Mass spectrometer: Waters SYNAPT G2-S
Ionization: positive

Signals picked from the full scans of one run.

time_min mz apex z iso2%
22.92 685.4313 5.5e2 - -
22.92 785.5904 4.5e2 - -
22.92 226.1442 3.8e2 - -
22.92 162.0915 3.6e2 - -
22.92 681.4856 3.6e2 - -
22.92 427.3852 3.4e2 - -
22.98 519.1378 5.7e2 - -
22.98 454.2158 5.2e2 - -
22.98 479.2729 5.1e2 - -
22.98 805.4229 4.9e2 - -
22.98 318.7168 4.1e2 - -
22.98 481.2614 3.3e2 - -
23.06 640.5841 7.1e2 - -
23.06 567.3272 6.5e2 - -
23.06 706.5007 6.0e2 - -
23.06 538.1540 6.0e2 - -
23.06 776.5756 4.9e2 - -
23.06 227.2015 4.0e2 - -
23.06 644.4937 3.9e2 - -
23.12 282.0511 9.3e2 - -
23.12 603.5326 6.3e2 - -
23.12 652.4095 5.3e2 - -
23.12 277.1901 5.2e2 - -
23.12 271.1519 5.0e2 - -
23.12 402.4096 4.3e2 - -
23.12 315.1765 3.2e2 - -
23.18 702.4196 7.5e2 - -
23.18 759.5593 5.5e2 - -
23.18 693.4583 5.1e2 - -
23.18 600.4640 5.1e2 - -
23.18 655.3775 4.1e2 - -
23.18 299.1632 3.5e2 - -
23.26 341.0146 1.2e3 - -
23.26 322.2150 6.0e2 - -
23.26 746.5587 6.0e2 - -
23.26 737.4732 5.6e2 - -
23.26 607.3923 5.3e2 - -
23.26 523.5993 5.3e2 - -
23.26 516.5396 4.6e2 - -
23.26 790.5926 4.1e2 - -
